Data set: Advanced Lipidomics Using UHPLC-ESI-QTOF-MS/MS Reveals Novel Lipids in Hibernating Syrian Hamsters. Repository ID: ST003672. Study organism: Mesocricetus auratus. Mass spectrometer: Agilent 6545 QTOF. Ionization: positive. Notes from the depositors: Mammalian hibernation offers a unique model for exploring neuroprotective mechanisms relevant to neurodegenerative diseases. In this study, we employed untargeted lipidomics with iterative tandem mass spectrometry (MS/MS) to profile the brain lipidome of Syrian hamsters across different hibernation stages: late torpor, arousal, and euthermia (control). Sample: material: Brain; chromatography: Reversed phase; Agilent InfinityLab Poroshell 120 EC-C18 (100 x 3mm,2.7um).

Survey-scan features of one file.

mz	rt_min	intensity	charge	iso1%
921.750	13.28	1.6e5	1	64
880.721	13.28	1.7e4	1	68
863.694	13.28	6.1e3	1	69
885.676	13.28	5.8e3	1	65
901.650	13.28	2.9e3	1	57
543.343	13.39	2.7e3	-	-
847.749	13.46	2.1e3	1	54
939.797	13.48	2.5e3	-	-
809.734	13.59	4.7e3	1	57
835.750	13.62	3.6e3	1	53
141.139	13.64	4.2e3	-	-
861.765	13.67	4.0e3	1	58
823.749	13.80	5.0e3	1	49
849.765	13.84	3.0e3	1	58
104.992	13.85	2.4e3	-	-
875.781	13.90	2.6e3	-	-
989.806	13.90	3.3e3	1	67
797.742	14.03	2.2e3	1	27
837.765	14.04	1.1e4	1	48
796.738	14.05	4.1e3	-	-
941.827	14.06	2.5e3	1	60
864.784	14.09	2.5e3	-	-
915.811	14.09	2.1e3	1	65
889.796	14.10	3.7e3	-	-
863.781	14.10	4.1e3	-	-
890.800	14.12	2.4e3	-	-
851.781	14.29	7.1e3	1	54
810.754	14.30	3.0e3	1	52
877.797	14.32	2.4e3	1	57
130.159	14.37	3.5e3	-	-
156.138	14.52	2.9e3	-	-
943.843	14.56	5.6e3	1	70
892.815	14.56	2.6e3	-	-
917.828	14.58	4.9e3	1	60
891.812	14.58	4.3e3	-	-
865.797	14.59	1.4e4	1	53
824.770	14.59	4.7e3	1	52
879.812	14.79	3.0e3	-	-
213.009	14.90	3.1e3	-	-
116.144	15.16	2.4e3	1	12
893.828	15.25	6.3e3	1	56
852.801	15.26	2.3e3	-	-
402.358	15.74	2.8e3	-	-
111.092	15.77	8.0e3	-	-
139.123	15.89	6.2e3	-	-
880.832	16.02	2.4e3	1	60
921.859	16.02	6.3e3	1	59
142.123	16.14	3.4e3	-	-
438.379	16.18	2.2e3	-	-
113.107	16.20	7.4e3	-	-
170.154	16.23	5.6e3	-	-
110.096	16.43	3.4e3	-	-
949.891	16.94	6.7e3	1	69
908.864	16.96	2.3e3	-	-
125.107	17.70	1.2e4	-	-
127.123	17.82	4.4e3	1	13
241.003	17.96	4.7e3	-	-
268.999	17.96	3.5e3	1	9
102.128	17.98	2.8e4	1	9
164.921	18.03	2.2e3	-	-
